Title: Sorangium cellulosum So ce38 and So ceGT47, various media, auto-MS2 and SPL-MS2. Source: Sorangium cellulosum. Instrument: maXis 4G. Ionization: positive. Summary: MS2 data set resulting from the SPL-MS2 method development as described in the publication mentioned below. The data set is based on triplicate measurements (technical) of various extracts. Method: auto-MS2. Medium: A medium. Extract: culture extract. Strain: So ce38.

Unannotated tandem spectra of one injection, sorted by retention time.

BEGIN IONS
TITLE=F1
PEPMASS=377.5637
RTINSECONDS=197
172.087 3
198.067 4
200.082 5
243.088 100
244.091 16
359.135 7
360.138 2
END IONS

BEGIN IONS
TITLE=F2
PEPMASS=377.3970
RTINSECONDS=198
172.087 3
198.066 5
200.082 4
216.076 2
243.088 100
244.091 15
328.708 2
341.125 2
359.134 6
END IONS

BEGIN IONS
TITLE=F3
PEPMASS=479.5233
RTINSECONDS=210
199.181 84
200.185 12
211.146 5
227.176 29
228.178 9
236.091 10
249.160 21
250.162 7
253.118 100
254.121 18
277.155 16
278.157 8
366.202 7
END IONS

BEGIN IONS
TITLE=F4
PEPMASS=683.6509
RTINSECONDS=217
198.123 4
199.181 6
226.119 23
227.121 4
227.176 14
228.178 3
243.109 3
244.094 3
261.120 7
326.242 4
340.159 2
341.145 8
342.149 2
358.172 100
359.175 17
360.174 2
457.238 13
458.243 2
END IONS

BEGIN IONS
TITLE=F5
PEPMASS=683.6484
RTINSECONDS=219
198.124 4
199.179 7
226.119 22
227.176 14
242.113 3
243.108 6
244.092 3
255.064 7
261.118 9
326.244 3
341.145 13
355.197 3
358.172 100
359.175 15
360.176 3
426.271 2
436.248 2
454.263 3
457.241 8
458.241 4
466.304 3
568.308 2
END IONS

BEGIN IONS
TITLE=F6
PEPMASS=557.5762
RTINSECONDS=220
147.078 7
199.181 61
201.087 12
211.144 13
218.114 53
219.115 8
227.176 100
228.178 18
298.212 14
314.171 6
331.196 24
340.259 49
341.263 10
363.195 6
405.909 14
411.296 13
427.296 6
444.281 7
452.504 11
485.754 9
489.272 8
489.776 8
END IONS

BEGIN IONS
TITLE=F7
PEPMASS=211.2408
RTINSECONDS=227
154.076 37
155.154 51
183.149 100
194.117 34
209.128 33
END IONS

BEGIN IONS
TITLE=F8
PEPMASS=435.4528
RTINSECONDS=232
171.149 3
189.123 16
190.126 4
199.145 8
219.149 100
220.152 10
247.145 40
248.147 10
279.173 4
322.187 5
346.211 3
347.186 4
359.873 6
367.215 3
409.210 5
425.738 3
END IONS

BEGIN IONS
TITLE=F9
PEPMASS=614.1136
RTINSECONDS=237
185.165 48
213.160 59
216.099 60
228.134 17
258.108 73
259.092 57
276.119 50
295.140 50
300.191 22
313.150 83
329.181 52
384.223 23
410.239 47
412.218 68
418.236 21
428.248 100
429.251 22
513.338 36
525.302 24
540.277 30
541.333 60
542.336 26
END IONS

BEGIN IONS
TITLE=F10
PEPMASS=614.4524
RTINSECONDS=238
185.165 65
213.160 76
216.098 63
228.135 36
241.083 27
258.108 75
259.092 78
276.119 68
295.139 49
313.150 97
317.217 24
329.181 60
384.223 20
410.238 61
411.242 23
412.218 95
428.249 100
429.248 32
513.338 35
540.277 48
541.334 70
612.798 39
END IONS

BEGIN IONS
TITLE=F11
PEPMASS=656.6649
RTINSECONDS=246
185.164 18
213.160 47
216.098 67
217.101 13
299.208 11
300.193 10
311.171 12
312.154 11
317.217 23
329.181 45
330.184 10
400.256 10
410.238 40
411.241 14
428.249 100
429.252 26
444.244 10
470.258 11
513.337 27
514.344 10
541.333 81
542.336 26
END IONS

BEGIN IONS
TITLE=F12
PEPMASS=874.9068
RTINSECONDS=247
213.160 25
296.196 42
314.207 74
330.165 49
357.176 29
395.264 67
413.274 35
429.233 28
444.207 26
462.218 60
542.317 69
557.290 28
561.286 29
599.339 33
638.347 37
656.359 92
657.362 25
662.332 51
741.449 32
751.432 35
769.442 100
770.446 51
END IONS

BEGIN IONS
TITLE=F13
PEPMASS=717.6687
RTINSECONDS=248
185.166 2
198.124 7
213.161 2
226.118 33
227.121 3
243.109 3
263.102 3
280.128 6
340.161 15
341.144 10
390.176 4
391.159 4
408.188 6
438.270 3
460.217 5
461.222 3
488.212 15
489.216 4
505.239 100
506.242 26
507.242 7
END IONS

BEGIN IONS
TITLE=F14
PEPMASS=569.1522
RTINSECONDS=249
199.107 15
227.103 22
239.114 10
249.098 7
257.125 29
259.091 8
356.144 33
358.160 10
367.171 10
368.155 13
385.181 12
417.210 11
417.711 6
426.215 10
427.217 8
455.212 30
467.734 19
468.234 12
476.739 100
477.241 48
477.742 16
498.266 14
END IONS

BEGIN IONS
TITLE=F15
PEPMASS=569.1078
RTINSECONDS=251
199.108 17
227.103 20
239.114 11
249.097 11
257.124 35
259.091 9
345.864 8
356.144 36
358.160 12
367.172 13
368.155 12
385.182 17
417.210 14
426.215 12
427.216 9
455.212 28
467.734 19
468.232 13
476.739 100
477.241 46
477.741 20
498.263 12
END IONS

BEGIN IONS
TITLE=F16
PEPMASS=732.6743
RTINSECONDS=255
191.102 15
199.180 17
227.175 29
288.156 12
314.208 12
316.149 39
399.188 11
401.239 14
411.223 14
417.197 16
429.233 100
430.236 29
492.315 12
506.243 10
514.325 28
528.797 12
530.281 21
542.318 50
543.320 11
625.351 18
631.325 11
643.364 22
END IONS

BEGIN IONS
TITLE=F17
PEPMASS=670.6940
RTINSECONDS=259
177.088 4
199.108 7
199.180 11
227.175 38
228.178 7
256.129 4
274.139 100
275.141 17
284.197 4
298.212 86
299.215 15
300.218 2
369.285 22
370.287 4
373.206 9
374.209 3
397.280 26
398.283 5
405.760 2
444.245 3
END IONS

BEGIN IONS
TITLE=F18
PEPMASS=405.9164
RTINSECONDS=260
171.113 6
187.108 10
213.123 100
214.127 11
226.158 10
240.134 9
242.185 13
254.150 9
258.149 6
274.140 19
298.210 8
299.215 5
341.219 13
342.219 7
397.281 9
END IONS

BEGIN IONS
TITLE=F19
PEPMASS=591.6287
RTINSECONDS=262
155.082 2
185.129 8
217.134 2
242.114 5
245.128 4
260.124 100
261.127 11
332.196 4
407.192 25
408.194 4
END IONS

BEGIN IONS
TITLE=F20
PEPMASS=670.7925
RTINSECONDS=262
199.108 5
199.181 10
227.175 31
228.180 5
253.188 2
260.125 19
271.060 3
274.139 100
275.141 12
276.144 4
284.195 4
298.212 76
299.215 14
369.286 15
370.288 5
373.205 8
374.210 4
395.260 3
397.279 25
398.284 5
407.192 10
494.334 3
END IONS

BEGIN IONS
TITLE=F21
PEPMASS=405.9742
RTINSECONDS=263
159.113 8
171.113 7
185.164 3
187.107 11
213.123 100
214.126 18
226.119 3
226.158 4
240.134 14
242.186 16
243.188 2
244.165 3
254.148 5
254.186 3
258.145 7
294.183 3
300.189 4
311.207 9
339.202 6
340.205 3
341.218 7
342.217 4
END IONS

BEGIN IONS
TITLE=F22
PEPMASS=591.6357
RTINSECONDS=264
155.082 3
185.129 6
217.133 6
242.113 8
243.116 4
245.128 6
260.124 100
261.127 10
262.128 2
271.059 11
272.063 3
282.180 2
302.151 2
332.197 4
407.192 20
408.196 7
END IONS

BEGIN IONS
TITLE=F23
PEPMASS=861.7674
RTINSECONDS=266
295.140 6
313.151 11
330.178 9
332.194 4
344.160 4
441.208 13
442.209 5
512.242 4
513.229 8
530.256 100
531.257 30
532.259 5
573.301 3
588.279 5
626.331 4
644.341 10
645.341 6
677.322 24
678.328 8
679.325 4
772.396 8
773.398 5
END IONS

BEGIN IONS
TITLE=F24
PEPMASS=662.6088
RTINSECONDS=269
185.129 3
217.135 4
234.108 4
242.113 6
245.129 2
260.125 2
302.150 5
313.150 9
331.160 100
332.163 17
332.197 3
333.163 3
460.217 2
478.228 27
479.230 6
END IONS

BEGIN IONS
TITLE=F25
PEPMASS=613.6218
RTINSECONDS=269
199.180 12
213.158 2
217.118 55
218.122 7
227.175 53
228.179 11
284.197 5
298.212 100
299.215 20
300.217 3
316.185 7
369.285 23
370.286 6
395.264 3
397.279 17
398.281 5
END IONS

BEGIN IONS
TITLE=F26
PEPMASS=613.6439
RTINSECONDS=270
199.180 11
200.183 3
217.118 46
218.121 5
227.175 55
228.179 9
253.191 3
284.196 3
298.212 100
299.215 19
316.187 7
369.285 24
370.288 4
374.869 7
375.201 3
395.265 3
397.279 25
398.282 6
475.242 3
561.795 3
562.296 3
590.266 2
END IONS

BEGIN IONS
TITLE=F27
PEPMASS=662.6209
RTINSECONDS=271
185.128 5
234.108 3
242.114 10
246.130 2
313.149 14
314.153 3
331.160 100
332.165 16
332.194 3
333.166 3
344.156 3
389.179 3
478.228 21
479.230 8
480.235 3
486.273 3
573.302 3
END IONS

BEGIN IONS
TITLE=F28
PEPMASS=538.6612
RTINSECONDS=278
185.165 8
211.144 11
213.123 100
213.160 20
214.126 13
277.161 4
315.165 4
326.208 10
535.298 4
END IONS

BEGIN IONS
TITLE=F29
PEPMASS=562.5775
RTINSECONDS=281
172.110 5
187.108 100
188.113 8
199.073 4
201.122 13
217.135 10
227.174 4
229.118 29
230.120 4
235.108 6
245.129 14
246.130 4
319.174 4
330.179 6
334.175 35
335.179 11
376.186 13
388.150 9
560.343 4
END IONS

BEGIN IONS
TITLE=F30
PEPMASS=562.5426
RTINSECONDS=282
172.107 5
187.107 100
188.111 8
213.162 8
217.136 14
229.118 17
230.119 7
245.130 16
319.174 9
334.175 32
335.178 7
376.187 6
445.249 6
461.909 5
473.230 6
506.880 7
507.265 6
508.229 6
513.271 6
516.279 9
528.332 5
552.301 5
END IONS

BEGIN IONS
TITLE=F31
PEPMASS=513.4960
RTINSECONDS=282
199.179 6
203.139 32
213.127 4
213.161 6
227.175 16
235.205 6
249.159 19
250.162 7
253.217 5
277.154 12
278.159 5
283.144 100
284.146 18
285.149 6
298.213 24
299.215 6
311.139 44
312.138 13
334.278 7
397.279 5
END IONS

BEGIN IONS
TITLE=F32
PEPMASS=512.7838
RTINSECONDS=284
171.113 4
185.129 3
199.180 53
200.185 5
215.139 14
216.140 3
217.194 4
227.175 100
228.179 13
229.181 3
235.205 3
283.144 11
284.148 3
284.196 9
298.212 100
299.214 22
311.137 7
369.284 15
370.286 5
397.282 9
472.266 4
509.761 3
END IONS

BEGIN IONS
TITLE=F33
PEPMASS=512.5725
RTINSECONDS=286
171.113 3
185.129 3
199.181 40
200.184 6
215.138 8
227.175 87
228.178 12
281.224 2
284.195 5
286.176 3
298.212 100
299.216 14
300.218 3
369.285 13
370.293 3
397.279 9
475.917 2
END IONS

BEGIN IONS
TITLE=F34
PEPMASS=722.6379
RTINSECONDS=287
233.129 45
243.137 8
254.152 22
261.124 73
278.147 16
289.117 20
306.144 44
307.147 10
350.148 18
403.266 8
417.214 8
419.207 8
447.201 28
448.201 12
469.205 8
504.223 19
548.247 12
566.258 100
567.262 35
575.296 9
603.292 27
704.343 11
END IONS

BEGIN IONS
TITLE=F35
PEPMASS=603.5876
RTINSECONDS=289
169.098 7
211.147 3
215.139 5
219.149 16
220.151 3
226.117 3
244.129 100
245.131 11
247.144 39
248.147 7
357.212 17
360.229 7
END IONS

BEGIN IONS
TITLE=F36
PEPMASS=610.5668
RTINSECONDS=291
166.085 2
191.118 3
199.108 17
200.110 2
219.114 6
227.103 43
228.106 7
277.118 16
278.122 5
295.129 7
296.132 2
298.139 3
350.171 3
374.171 3
392.180 100
393.184 20
394.188 3
445.204 2
463.216 9
484.749 2
575.794 2
END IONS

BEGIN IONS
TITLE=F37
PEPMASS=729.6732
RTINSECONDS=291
169.133 17
197.130 23
244.132 16
256.129 24
276.133 31
298.176 21
299.188 14
327.201 50
328.207 16
355.197 100
356.200 16
392.180 33
426.234 65
426.269 56
427.275 25
454.264 83
455.270 26
525.302 81
526.303 20
630.323 73
631.324 30
711.380 15
END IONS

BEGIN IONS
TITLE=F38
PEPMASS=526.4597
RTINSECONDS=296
191.118 31
199.107 29
201.087 16
219.112 15
227.102 84
249.123 11
277.118 21
347.192 41
363.695 10
372.699 25
373.201 15
374.170 85
375.172 18
381.706 12
408.218 13
417.222 100
417.724 46
418.225 11
459.259 16
460.274 11
487.254 17
518.297 12
END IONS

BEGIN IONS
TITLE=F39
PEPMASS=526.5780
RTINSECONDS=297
191.117 25
199.108 21
201.086 19
219.113 17
227.102 73
242.187 15
249.123 18
277.117 21
347.191 34
372.697 18
373.201 13
374.170 68
375.173 20
381.705 11
408.215 11
417.223 100
417.724 38
418.226 12
459.260 12
460.272 12
487.253 26
518.293 12
END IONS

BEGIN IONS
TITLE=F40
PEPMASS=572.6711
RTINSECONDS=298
197.129 2
213.123 100
214.127 12
233.165 18
234.167 2
261.159 25
262.163 4
312.190 5
360.227 3
END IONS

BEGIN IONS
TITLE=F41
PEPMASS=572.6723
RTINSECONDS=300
197.129 3
213.123 100
214.127 11
233.164 19
234.169 3
261.159 26
262.163 6
312.190 7
360.228 4
427.260 3
526.275 2
END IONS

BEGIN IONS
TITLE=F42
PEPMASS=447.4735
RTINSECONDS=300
157.135 10
185.129 50
186.130 7
188.070 8
191.117 16
199.180 12
205.096 15
213.122 15
217.130 6
219.112 5
223.111 11
227.173 9
233.163 10
245.127 7
263.139 100
264.141 12
287.177 6
312.194 5
332.192 9
334.171 5
END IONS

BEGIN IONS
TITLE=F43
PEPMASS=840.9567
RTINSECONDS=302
199.107 3
199.181 3
227.175 10
256.130 4
298.212 37
299.216 6
327.201 8
347.193 3
355.196 17
356.202 3
369.285 9
397.279 12
426.233 6
444.244 100
445.247 29
446.249 3
543.312 8
544.314 3
614.349 4
652.399 6
751.468 9
752.471 5
END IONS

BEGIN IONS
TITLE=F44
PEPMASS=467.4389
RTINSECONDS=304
150.058 8
177.102 10
205.098 30
207.080 32
208.083 7
233.164 100
234.168 18
261.159 33
318.180 11
333.072 6
354.148 37
376.234 5
408.733 6
409.230 6
429.233 9
429.736 6
447.254 11
448.267 5
END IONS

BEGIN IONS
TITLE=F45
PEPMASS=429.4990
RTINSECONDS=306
185.104 17
195.112 16
212.138 17
213.123 76
214.126 18
217.134 67
218.137 22
237.135 21
245.129 23
246.130 10
254.161 100
255.147 9
255.164 22
352.197 29
355.709 9
356.204 9
359.205 11
369.223 36
383.217 26
401.225 22
402.230 13
408.728 9
END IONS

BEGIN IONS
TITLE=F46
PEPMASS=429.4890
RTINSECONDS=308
185.104 16
195.113 15
212.140 9
213.124 77
214.126 18
217.133 76
218.137 14
234.143 9
237.134 25
245.128 35
246.133 8
254.161 100
255.163 24
262.157 7
282.154 8
352.196 16
355.700 7
356.201 9
369.222 25
384.203 7
401.229 38
402.233 9
END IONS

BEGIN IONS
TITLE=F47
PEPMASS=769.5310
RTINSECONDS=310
199.108 6
227.176 11
228.179 3
256.127 3
276.154 5
284.198 3
298.212 34
299.215 5
355.198 4
369.286 8
373.207 100
374.210 16
375.213 3
397.279 12
398.283 4
429.236 3
472.275 6
473.276 2
595.376 2
699.355 2
699.854 2
702.367 2
END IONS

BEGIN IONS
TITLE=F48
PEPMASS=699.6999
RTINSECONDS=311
185.129 14
199.109 10
227.103 15
356.145 22
455.213 21
459.226 8
467.734 14
468.234 8
518.234 15
527.269 16
536.274 100
536.775 53
537.277 12
541.268 7
598.289 12
598.783 13
607.295 98
607.797 65
608.296 22
609.807 49
610.310 19
610.810 17
END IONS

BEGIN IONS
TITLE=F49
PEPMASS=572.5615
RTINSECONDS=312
197.128 3
211.144 3
213.123 100
214.126 18
215.130 2
229.153 2
233.165 27
234.168 5
245.129 3
261.160 26
262.163 6
312.191 6
360.226 3
417.231 3
457.278 3
468.248 2
554.787 2
END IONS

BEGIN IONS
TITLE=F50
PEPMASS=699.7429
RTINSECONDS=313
185.130 7
227.102 9
356.144 12
445.725 8
455.212 14
467.734 14
501.220 7
518.233 9
527.270 10
536.273 100
536.776 46
537.274 15
541.268 13
598.287 9
598.785 12
599.284 9
607.294 66
607.796 50
608.298 20
609.807 40
610.308 25
664.338 8
END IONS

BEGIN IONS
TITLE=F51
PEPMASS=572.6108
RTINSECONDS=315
197.130 2
213.124 100
214.127 14
215.131 3
233.165 22
234.168 3
245.128 2
261.160 26
262.162 5
312.191 4
360.227 5
417.221 2
END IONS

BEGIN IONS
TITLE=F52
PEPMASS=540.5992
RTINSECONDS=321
185.165 25
186.168 4
199.179 8
213.123 2
213.160 100
214.163 9
215.139 3
215.161 3
227.175 30
228.177 4
229.154 17
230.158 3
267.207 4
312.228 62
313.232 12
326.243 24
327.246 4
397.316 4
398.319 3
425.311 8
426.313 3
529.301 3
END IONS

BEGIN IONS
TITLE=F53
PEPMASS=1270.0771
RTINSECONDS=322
295.100 12
309.082 7
321.083 17
322.084 12
325.110 11
339.091 13
421.345 46
422.347 15
423.358 8
439.355 100
440.359 28
441.363 8
457.366 44
458.370 16
571.398 11
589.407 11
597.376 11
615.387 17
616.392 8
633.395 11
634.404 7
651.412 9
END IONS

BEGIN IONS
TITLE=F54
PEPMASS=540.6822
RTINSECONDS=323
185.165 20
186.167 3
199.145 5
199.181 10
213.160 100
214.163 11
215.138 4
227.175 38
228.179 6
229.154 21
230.159 3
267.206 5
281.223 3
294.216 3
312.228 85
313.230 16
326.243 36
327.246 6
397.317 5
415.743 3
425.311 13
426.313 3
END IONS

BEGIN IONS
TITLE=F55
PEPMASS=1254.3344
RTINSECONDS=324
163.061 7
259.081 6
279.106 12
295.103 8
305.087 6
309.118 7
321.080 7
421.345 50
422.346 20
423.360 8
439.356 100
440.359 36
441.364 11
457.367 53
458.369 21
571.397 9
589.405 7
597.377 17
598.381 6
615.386 16
616.393 12
633.398 21
END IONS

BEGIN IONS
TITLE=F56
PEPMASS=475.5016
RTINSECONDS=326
217.134 4
219.148 27
220.152 5
229.155 100
230.158 18
247.144 17
248.147 4
376.219 5
466.942 3
END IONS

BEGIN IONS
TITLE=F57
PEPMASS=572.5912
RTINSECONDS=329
197.128 4
213.123 100
214.125 12
233.164 22
234.167 5
245.130 4
261.160 24
262.162 6
299.182 3
312.195 6
313.191 3
342.220 4
344.201 4
360.227 11
END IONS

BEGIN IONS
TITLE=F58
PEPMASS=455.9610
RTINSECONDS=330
185.165 6
199.180 100
200.184 9
213.160 6
227.175 94
228.178 17
229.154 38
230.158 6
231.170 16
232.173 4
245.164 2
255.170 4
295.233 4
340.257 6
END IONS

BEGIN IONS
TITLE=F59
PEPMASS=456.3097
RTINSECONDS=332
171.186 2
185.165 4
199.181 95
200.184 11
213.160 5
214.165 2
227.175 100
228.179 12
229.154 27
229.182 2
230.159 4
231.170 31
232.173 3
326.241 4
340.163 3
340.257 4
402.233 2
410.704 2
411.206 2
END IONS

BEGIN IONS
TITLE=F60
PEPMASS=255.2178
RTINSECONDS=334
153.069 2
171.081 5
181.065 24
197.060 3
198.067 3
199.076 100
200.079 11
209.061 8
210.066 4
226.062 4
227.070 67
228.073 9
237.055 29
238.058 7
END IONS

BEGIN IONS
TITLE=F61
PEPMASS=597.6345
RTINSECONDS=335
157.098 5
199.181 7
213.161 4
215.139 9
225.160 7
226.163 4
227.176 10
255.066 29
256.165 13
270.181 100
271.184 16
324.226 5
326.242 5
355.270 17
356.273 4
369.249 20
370.252 7
383.264 52
384.268 15
454.337 8
482.333 14
483.333 5
END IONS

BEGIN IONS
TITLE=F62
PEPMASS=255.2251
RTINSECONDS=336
171.081 6
181.065 21
182.071 3
184.052 3
197.059 3
198.067 3
199.076 100
200.079 13
209.060 8
210.066 4
211.074 3
227.070 63
228.074 11
237.054 34
238.057 6
END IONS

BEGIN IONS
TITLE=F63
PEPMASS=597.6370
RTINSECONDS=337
157.102 6
213.159 7
215.139 10
225.159 10
227.071 6
227.176 11
255.065 71
256.066 7
256.166 11
270.181 100
271.184 19
341.254 9
355.271 10
369.247 19
370.252 7
383.263 61
384.266 14
385.269 5
454.339 11
482.331 19
574.312 9
END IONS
